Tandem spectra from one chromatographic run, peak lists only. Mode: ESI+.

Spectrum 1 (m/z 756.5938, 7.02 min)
strong (>30%): 184.073 604.536 745.607 748.583 756.587
weak (<5%): 603.536 615.527 727.610 754.188

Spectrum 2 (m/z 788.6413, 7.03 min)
strong (>30%): 184.073 185.076
medium (5-30%): 186.078 756.587 786.080
weak (<5%): 124.999 604.537 745.608 748.583

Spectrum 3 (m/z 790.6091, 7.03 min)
strong (>30%): 184.073 788.606 790.613
medium (5-30%): 185.076 186.077
weak (<5%): 125.000 187.080

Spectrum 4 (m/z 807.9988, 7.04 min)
strong (>30%): 184.073 787.603 788.605 790.612
medium (5-30%): 185.075 625.514 749.505 786.600
weak (<5%): 186.078 603.530 789.609 790.536

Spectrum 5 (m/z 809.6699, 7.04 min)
strong (>30%): 184.073
medium (5-30%): 626.516 750.508 786.598 787.601 790.607
weak (<5%): 625.514 749.506 788.605 791.643 807.049 807.591

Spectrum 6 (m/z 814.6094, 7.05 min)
strong (>30%): 184.072 809.648 814.613
medium (5-30%): 185.075 750.507 810.599
weak (<5%): 186.076 626.519 786.596 787.599 791.637 808.577 809.559 811.604

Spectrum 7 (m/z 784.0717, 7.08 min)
strong (>30%): 184.072 774.598
weak (<5%): 124.999 185.075 627.531 760.577 768.564 782.565

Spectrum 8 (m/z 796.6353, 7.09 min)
strong (>30%): 184.072 784.581
medium (5-30%): 185.075 655.553 774.596 783.625 786.595 787.599 788.603 789.608
weak (<5%): 186.076 782.567 794.062

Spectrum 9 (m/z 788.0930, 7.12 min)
strong (>30%): 184.073
medium (5-30%): 185.076 603.532 744.560
weak (<5%): 86.097 125.000 186.077 785.081 786.082

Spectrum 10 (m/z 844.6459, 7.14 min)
strong (>30%): 184.073 786.601 836.615
medium (5-30%): 844.649

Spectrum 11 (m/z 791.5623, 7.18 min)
strong (>30%): 264.267 547.469
medium (5-30%): 184.072 185.075 186.076 252.266 282.279 285.239 337.273 339.286 516.512 534.523 582.506
weak (<5%): 311.256

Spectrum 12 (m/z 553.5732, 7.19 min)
strong (>30%): 264.268 265.272 535.526
medium (5-30%): 283.282 517.516
weak (<5%): 252.268 253.271 282.278 505.515

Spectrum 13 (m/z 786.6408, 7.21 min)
strong (>30%): 184.072
medium (5-30%): 124.999 184.862 184.958 185.064 185.166 524.368 784.080
weak (<5%): 86.097 184.849 186.228 502.327 506.357 603.530

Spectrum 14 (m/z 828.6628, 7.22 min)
strong (>30%): 797.634
medium (5-30%): 184.072 786.596 808.577 828.660
weak (<5%): 185.075 625.511 749.510 770.604 787.603 809.581

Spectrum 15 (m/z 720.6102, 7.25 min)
strong (>30%): 184.073 579.533
weak (<5%): 718.283

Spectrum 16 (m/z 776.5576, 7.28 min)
strong (>30%): 744.585 776.565
medium (5-30%): 184.072 385.273 392.291 603.531 635.537
weak (<5%): 185.075 294.315 307.298 508.281 605.312 702.540 758.547

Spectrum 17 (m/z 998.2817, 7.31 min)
strong (>30%): 818.603 998.286
medium (5-30%): 184.072 299.061 355.068 359.027 371.100 429.086 445.117 503.105 760.581 812.612 963.243
weak (<5%): 519.135

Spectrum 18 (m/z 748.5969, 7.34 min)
strong (>30%): 748.606
medium (5-30%): 184.072 573.482 608.320
weak (<5%): 185.075 186.076 311.256 313.271 335.257 337.273 534.521 591.494 608.521 746.203

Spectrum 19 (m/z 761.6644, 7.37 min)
strong (>30%): 184.073
medium (5-30%): 185.076 759.634
weak (<5%): 124.999 186.077 741.624 743.633 759.191

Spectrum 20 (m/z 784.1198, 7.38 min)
strong (>30%): 184.072 761.638 781.614
medium (5-30%): 598.550 722.542
weak (<5%): 185.076 601.509 640.572 725.498 743.635 759.640 762.593 781.996 782.552

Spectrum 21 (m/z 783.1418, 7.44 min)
strong (>30%): 184.072 579.532
medium (5-30%): 720.555 762.594 765.640
weak (<5%): 185.075 253.251 296.294 327.288 603.587 642.555 723.546 724.546 764.638

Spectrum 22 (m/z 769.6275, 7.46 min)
strong (>30%): 184.073 762.598
weak (<5%): 124.999 185.075 510.355 579.536 610.585 628.600

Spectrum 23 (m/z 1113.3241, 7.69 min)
strong (>30%): 799.662 856.638 1113.330
medium (5-30%): 184.072 796.630 798.629
weak (<5%): 59.062 797.621 856.527

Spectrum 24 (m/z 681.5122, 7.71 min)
strong (>30%): 495.265 607.390 663.453 664.456
medium (5-30%): 439.203 496.267 551.326 552.329 601.515 608.394
weak (<5%): 337.275 339.290 619.526 636.554

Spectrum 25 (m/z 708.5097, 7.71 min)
strong (>30%): 551.325 607.389 663.451 664.455
medium (5-30%): 439.199 495.264 496.270 552.328 601.518 608.394 680.477 681.484 708.507
weak (<5%): 636.549

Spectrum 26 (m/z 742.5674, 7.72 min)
strong (>30%): 663.451 664.453 721.504
medium (5-30%): 184.071 495.263 496.266 551.326 552.329 580.536 607.388 608.390 708.507 721.586 742.574

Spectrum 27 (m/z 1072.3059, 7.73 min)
strong (>30%): 848.651 1072.306
medium (5-30%): 184.072 355.069 371.100 429.087 445.119 814.629 1037.268
weak (<5%): 299.061 359.028 503.105 790.620 829.679

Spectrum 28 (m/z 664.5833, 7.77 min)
strong (>30%): 641.509 660.554 664.585
medium (5-30%): 339.288 440.203 495.263 496.268 552.329 608.391 625.516 643.527
weak (<5%): 287.237 361.271 551.324

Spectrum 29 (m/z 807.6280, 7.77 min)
strong (>30%): 664.455 664.585 807.632
medium (5-30%): 184.072 496.268 552.330 608.391 624.567 641.508 660.553 748.560
weak (<5%): 495.262 625.517 643.525

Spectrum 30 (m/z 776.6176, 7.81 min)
strong (>30%): 575.500 776.626
medium (5-30%): 184.072 313.271 337.272 339.288 601.518 610.538 651.532 686.436 686.569
weak (<5%): 185.074 387.287 669.539

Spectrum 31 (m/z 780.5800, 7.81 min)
strong (>30%): 575.501 776.632
medium (5-30%): 184.071 389.302 392.292 601.517 610.535 639.568 721.477
weak (<5%): 597.485 651.533 669.545 686.436 686.571

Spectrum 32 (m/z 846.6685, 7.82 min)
strong (>30%): 776.628 780.563 788.614
medium (5-30%): 184.072 389.303 575.500 639.568 721.468
weak (<5%): 361.272 392.292 597.482 601.520 686.442 787.554

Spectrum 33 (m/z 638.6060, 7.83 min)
strong (>30%): 603.522 638.604
medium (5-30%): 149.022 283.261 311.292 338.275 339.284 340.292 341.296 391.280 436.340 621.535
weak (<5%): 337.270 602.514

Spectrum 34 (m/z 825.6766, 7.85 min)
strong (>30%): 184.073 799.664 825.667
weak (<5%): 185.076 781.650

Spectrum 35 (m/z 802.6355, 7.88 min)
strong (>30%): 601.516 802.638
medium (5-30%): 184.072 337.273 339.287 589.519 619.527 636.551 730.567
weak (<5%): 185.076 263.235 391.283 392.291 624.548

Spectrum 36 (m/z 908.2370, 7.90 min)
strong (>30%): 813.681 821.643 908.233
medium (5-30%): 184.072 299.060 355.068 371.100 429.087 445.116 638.579 762.574 763.599
weak (<5%): 359.028 795.661

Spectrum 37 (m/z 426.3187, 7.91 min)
strong (>30%): 216.974 264.265 264.288
medium (5-30%): 104.119 125.002 172.955 180.957 184.073 258.037 259.025 374.374
weak (<5%): 198.974

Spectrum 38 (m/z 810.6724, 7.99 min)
strong (>30%): 184.073 627.584 751.576 787.665 792.667
medium (5-30%): 264.267 612.603 626.581 630.613 750.572
weak (<5%): 648.626 769.653 808.043

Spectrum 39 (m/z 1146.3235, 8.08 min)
strong (>30%): 850.665 1146.323
medium (5-30%): 184.073 355.068 371.100 429.088 445.117 824.648 848.648 1111.276
weak (<5%): 299.060 503.105 519.135 813.683

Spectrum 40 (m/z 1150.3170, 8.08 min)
strong (>30%): 850.662 1146.319 1150.319
medium (5-30%): 355.068 371.100 429.086 445.118 824.648 848.643 1111.281
weak (<5%): 299.060 359.027 503.106 1115.276

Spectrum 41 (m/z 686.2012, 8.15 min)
strong (>30%): 643.522 686.197
medium (5-30%): 359.026 361.024 429.085 430.085 431.084 603.586 666.594
weak (<5%): 239.093 355.066 356.067 357.065 360.028

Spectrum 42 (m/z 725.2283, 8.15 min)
strong (>30%): 643.518 686.196
medium (5-30%): 359.026 361.024 429.087 431.084 666.595
weak (<5%): 239.095 355.068 357.068 360.026 430.083 603.581 725.223

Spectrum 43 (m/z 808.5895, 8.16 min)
strong (>30%): 686.198 808.578
medium (5-30%): 184.072 643.522 666.597 749.505
weak (<5%): 359.025 361.021 429.084 430.088 431.085 625.513 725.231 725.539

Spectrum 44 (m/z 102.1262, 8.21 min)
strong (>30%): 60.047 60.082 102.128
weak (<5%): 58.068 60.966

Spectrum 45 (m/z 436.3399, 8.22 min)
strong (>30%): 149.022 391.284
medium (5-30%): 167.037 279.155 436.346
weak (<5%): 57.070 57.079 191.068

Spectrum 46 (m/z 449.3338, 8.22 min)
strong (>30%): 59.062 149.021
medium (5-30%): 167.033 391.284 436.339 449.340
weak (<5%): 59.084 209.078 279.158 391.318

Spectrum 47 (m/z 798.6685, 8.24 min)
strong (>30%): 184.072 589.526 591.529 618.615 780.667
medium (5-30%): 264.267 327.288 339.288 391.282 436.340 449.334 589.456 600.604 626.571

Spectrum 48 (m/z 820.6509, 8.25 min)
strong (>30%): 816.686
medium (5-30%): 184.073 820.650
weak (<5%): 185.075 618.615 758.568 762.598 780.665 798.630 798.684

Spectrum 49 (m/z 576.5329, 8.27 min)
strong (>30%): 413.263 553.452 576.536
medium (5-30%): 301.139 350.340 415.282 535.517 553.486 574.716
weak (<5%): 350.371 531.418

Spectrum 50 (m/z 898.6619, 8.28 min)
strong (>30%): 876.681
medium (5-30%): 184.072 823.661 898.663
weak (<5%): 640.599 764.590 801.678 839.587 872.644

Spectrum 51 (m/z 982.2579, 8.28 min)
strong (>30%): 876.681 982.255
medium (5-30%): 355.069 371.100 429.087 445.117 823.660 839.589 898.661
weak (<5%): 299.060 359.026 519.134 801.683 872.642

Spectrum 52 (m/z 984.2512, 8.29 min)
strong (>30%): 982.254 984.254
medium (5-30%): 355.068 371.100 373.097 429.087 445.118 876.677
weak (<5%): 299.060 357.066 359.027 372.100 447.117 898.660

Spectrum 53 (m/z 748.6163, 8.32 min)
strong (>30%): 184.072 383.313 411.343 628.546 748.615
medium (5-30%): 355.283 439.376 467.405 593.538
weak (<5%): 183.173 262.251 313.273 495.437 628.482

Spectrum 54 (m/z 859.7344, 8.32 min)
strong (>30%): 184.071 748.615 801.677
medium (5-30%): 383.313 411.344 439.375 467.404 593.541 628.548 859.725
weak (<5%): 355.283 628.603 748.516 824.678

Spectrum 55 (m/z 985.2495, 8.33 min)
strong (>30%): 801.680 985.251
medium (5-30%): 184.072 371.099 372.099 373.098 628.549 748.616 859.640 859.726
weak (<5%): 355.068 356.070 357.066 447.117

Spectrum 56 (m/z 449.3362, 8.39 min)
strong (>30%): 59.062
medium (5-30%): 383.332 449.335
weak (<5%): 59.086

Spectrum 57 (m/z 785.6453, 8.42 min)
strong (>30%): 184.072 550.627 785.644
medium (5-30%): 529.461
weak (<5%): 185.075 259.167 473.396 477.420 550.510

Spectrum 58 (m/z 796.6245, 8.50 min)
strong (>30%): 184.072 630.614 758.566
medium (5-30%): 264.267 604.598 612.607 648.623 758.216 796.615
weak (<5%): 252.266 282.278 299.059 359.034 503.105

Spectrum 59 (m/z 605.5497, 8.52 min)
strong (>30%): 264.267 605.545
medium (5-30%): 149.022 177.040 195.017 195.053 219.058 236.236 237.062 252.266 265.272 279.091 282.281 586.588

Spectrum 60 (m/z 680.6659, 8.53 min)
strong (>30%): 605.546 645.536 670.605 680.662
medium (5-30%): 59.062 339.288 383.312 575.508 631.559 644.591 645.597 663.450 666.632 668.630

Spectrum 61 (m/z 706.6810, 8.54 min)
strong (>30%): 605.547 644.592 645.537 670.605 680.580 680.661 706.680
medium (5-30%): 59.062 383.316 631.560 645.594 663.451 666.638 668.621

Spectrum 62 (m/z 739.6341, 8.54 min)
strong (>30%): 59.062 645.537 670.605 680.576 680.664 706.677 739.629
medium (5-30%): 383.314 605.547 605.595 644.586 645.588 663.451 666.636

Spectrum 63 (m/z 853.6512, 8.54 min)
strong (>30%): 184.071 739.630 841.709
medium (5-30%): 605.547 645.535 645.590 670.605 680.577 680.662 706.677
weak (<5%): 407.311 631.561 644.583 794.587

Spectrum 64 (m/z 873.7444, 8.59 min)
strong (>30%): 778.606 815.697 837.680
medium (5-30%): 184.072 654.613 873.741
weak (<5%): 786.598 838.682

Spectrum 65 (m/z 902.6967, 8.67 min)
strong (>30%): 758.218 902.696
medium (5-30%): 184.072 758.563 815.693
weak (<5%): 299.060 359.027 429.086 503.103 575.498 605.473 629.471 631.487 843.606

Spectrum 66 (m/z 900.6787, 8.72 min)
strong (>30%): 878.697 900.680
medium (5-30%): 841.604
weak (<5%): 184.073 695.630 717.612 840.693 897.796

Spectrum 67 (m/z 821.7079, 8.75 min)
strong (>30%): 369.350 694.679 821.703
medium (5-30%): 579.531 650.641 668.649 684.621 687.570 722.504 722.603 762.633
weak (<5%): 301.214 694.533 705.500

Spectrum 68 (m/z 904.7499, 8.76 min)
strong (>30%): 184.072 369.351 694.678 821.700
medium (5-30%): 575.500 577.514 579.530 613.479 668.653 684.616 722.602 762.628 821.631 869.717

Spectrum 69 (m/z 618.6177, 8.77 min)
strong (>30%): 165.090 264.267 429.371 618.611
medium (5-30%): 250.251 282.277 492.408 600.601
weak (<5%): 163.111 175.112 177.089 187.109 193.124 268.261

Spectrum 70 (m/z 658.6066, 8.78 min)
strong (>30%): 658.608
medium (5-30%): 383.314 411.345 439.376 618.616 656.580
weak (<5%): 264.267 429.370 440.381 441.386 467.407 492.404 495.439 523.470

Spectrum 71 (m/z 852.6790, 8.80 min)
strong (>30%): 829.712 852.684
medium (5-30%): 184.073
weak (<5%): 658.606 669.632 701.547 793.625

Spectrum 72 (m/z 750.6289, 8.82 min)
strong (>30%): 703.560 739.629
medium (5-30%): 750.634
weak (<5%): 88.112 335.218 369.348 705.504 739.527

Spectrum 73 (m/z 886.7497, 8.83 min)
strong (>30%): 703.558 739.627 763.603 851.709 886.739
medium (5-30%): 184.072 571.469 573.483 595.469 597.486 750.555 750.632
weak (<5%): 575.501 833.700

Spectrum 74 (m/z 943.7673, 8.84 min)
strong (>30%): 851.709 906.765 943.756
medium (5-30%): 577.516 589.480 615.496 747.611 763.610 871.732 886.744
weak (<5%): 184.073 491.369 703.559 739.629

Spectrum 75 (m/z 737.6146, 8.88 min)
strong (>30%): 369.349 632.630 726.636 737.615
medium (5-30%): 59.062 88.112 633.633 650.641 679.559 696.587 726.551
weak (<5%): 293.210 311.219 696.690

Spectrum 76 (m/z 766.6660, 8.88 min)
strong (>30%): 726.637 737.616 737.745
medium (5-30%): 88.112 369.350 614.620 632.629 633.633 650.644 726.550 737.564 766.663
weak (<5%): 679.567 696.590

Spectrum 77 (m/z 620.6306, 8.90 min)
strong (>30%): 149.022 177.006 177.042 195.017 195.054 219.055 237.064 279.092
medium (5-30%): 205.083 219.089 237.102 266.281 279.161 602.621

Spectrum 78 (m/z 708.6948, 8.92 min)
strong (>30%): 708.694
medium (5-30%): 59.063 383.315 409.329 411.345 491.408 577.518 607.564 632.631 682.597
weak (<5%): 435.345 463.376 519.440 575.502

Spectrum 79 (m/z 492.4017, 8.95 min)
strong (>30%): 102.127 149.022 391.282 413.264
medium (5-30%): 167.033 191.067 209.079 279.159 301.138 492.400
weak (<5%): 219.067 307.109 475.303

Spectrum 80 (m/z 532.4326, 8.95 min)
strong (>30%): 149.022 391.282 413.266
medium (5-30%): 143.014 167.034 191.072 209.079 279.159 329.210 492.321 515.409 532.435
weak (<5%): 55.022 419.231

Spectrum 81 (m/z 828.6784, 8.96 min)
strong (>30%): 184.072 672.626 786.600 828.686
medium (5-30%): 751.760
weak (<5%): 751.575 751.628

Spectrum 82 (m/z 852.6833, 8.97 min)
strong (>30%): 184.072 829.711 852.685
medium (5-30%): 672.624 786.598 828.684
weak (<5%): 751.760 793.624 829.649

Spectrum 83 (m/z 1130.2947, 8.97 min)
strong (>30%): 852.686 917.718 1130.296
medium (5-30%): 355.069 371.101 429.087 445.120 829.710
weak (<5%): 184.072 299.061 519.137 672.627 786.598 828.685

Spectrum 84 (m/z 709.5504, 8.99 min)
strong (>30%): 647.457 709.551
medium (5-30%): 656.648
weak (<5%): 59.062 341.206 347.175 411.345 412.348 436.345 441.288 576.501 591.394 608.628 647.561

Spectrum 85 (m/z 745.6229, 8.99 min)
strong (>30%): 647.453 709.549 734.624 745.618
medium (5-30%): 59.062 435.344 437.361 439.375 463.379 517.423 656.646 709.611 709.697 734.566

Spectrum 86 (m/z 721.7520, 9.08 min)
strong (>30%): 278.283 646.647
medium (5-30%): 59.062 264.267 628.635 664.657 721.751
weak (<5%): 88.112 266.283 296.294 369.351 370.355 616.636 634.646

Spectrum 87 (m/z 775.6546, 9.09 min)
strong (>30%): 646.647 721.618 721.751 775.648
medium (5-30%): 59.062 184.072 278.283 369.351 370.353 628.638 634.644 664.656 721.483
weak (<5%): 686.616

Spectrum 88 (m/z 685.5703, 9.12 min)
strong (>30%): 439.375 440.380 467.407 468.412 634.645 652.656 674.639
medium (5-30%): 317.208 411.343 412.349 495.442 496.441 616.635 646.645

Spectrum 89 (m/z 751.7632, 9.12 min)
strong (>30%): 440.380 467.405 468.411 674.637 685.547 685.614
medium (5-30%): 88.112 412.348 439.378 496.441 634.645 646.646 652.655 751.766

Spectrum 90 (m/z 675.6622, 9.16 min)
strong (>30%): 640.628 647.458
medium (5-30%): 360.352 675.660
weak (<5%): 369.348 441.291 478.388 645.556 647.576 647.653 658.636

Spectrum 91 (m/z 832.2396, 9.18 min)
strong (>30%): 758.568
medium (5-30%): 184.073 689.567 712.571 754.688 758.638 832.240
weak (<5%): 299.059 355.069 369.353 640.629 684.612 712.641 725.636

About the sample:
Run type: pooled QC
Data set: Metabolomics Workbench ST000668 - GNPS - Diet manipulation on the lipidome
